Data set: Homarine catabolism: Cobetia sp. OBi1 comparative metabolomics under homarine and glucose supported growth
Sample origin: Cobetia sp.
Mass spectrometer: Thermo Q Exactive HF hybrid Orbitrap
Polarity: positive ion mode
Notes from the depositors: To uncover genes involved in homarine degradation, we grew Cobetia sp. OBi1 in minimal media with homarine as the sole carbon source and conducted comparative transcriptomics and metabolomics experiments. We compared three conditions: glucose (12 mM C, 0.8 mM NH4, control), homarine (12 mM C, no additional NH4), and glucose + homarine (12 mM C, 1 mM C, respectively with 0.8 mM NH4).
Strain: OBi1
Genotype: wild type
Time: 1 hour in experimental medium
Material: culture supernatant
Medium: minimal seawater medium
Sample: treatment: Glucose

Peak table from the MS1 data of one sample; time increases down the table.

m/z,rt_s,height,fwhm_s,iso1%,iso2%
112.062,1118,1.4e5,5,-,-
120.056,1118,3.3e4,18,-,-
305.919,1118,2.9e4,102,-,-
107.061,1118,2.8e4,9,-,-
196.013,1118,1.9e4,114,-,-
346.983,1118,1.9e4,49,-,-
536.166,1118,1.9e4,15,-,-
86.097,1118,1.9e4,27,-,-
85.052,1119,2.3e4,13,-,-
100.113,1120,1.1e5,32,-,-
95.050,1121,9.9e4,4,-,-
101.080,1121,1.8e4,15,-,-
73.077,1122,9.9e4,7,-,-
75.101,1123,1.3e5,69,-,-
111.092,1124,1.1e5,153,-,-
199.054,1125,1.8e4,155,-,-
101.072,1127,1.1e5,99,-,-
310.045,1127,1.9e4,16,-,-
86.061,1127,1.0e5,48,-,-
61.068,1127,2.4e4,44,-,-
70.041,1127,1.9e4,17,-,-
170.998,1127,1.8e4,14,-,-
145.097,1127,1.8e4,22,-,-
336.327,1128,2.1e4,111,-,-
188.129,1128,1.9e4,87,-,-
125.091,1129,1.7e4,14,-,-
100.113,1130,9.7e4,32,-,-
453.904,1130,2.0e4,13,-,-
95.050,1131,1.1e5,24,-,-
139.087,1132,1.9e4,53,-,-
62.983,1134,1.5e5,23,-,-
98.995,1135,1.8e4,178,-,-
143.082,1136,4.0e4,7,-,-
111.081,1136,1.8e4,18,-,-
98.985,1136,1.7e4,222,-,-
352.260,1137,2.3e4,38,-,-
323.063,1137,1.8e4,39,-,-
371.891,1137,1.8e4,47,-,-
411.990,1138,1.9e4,95,-,-
234.186,1138,1.8e4,116,-,-
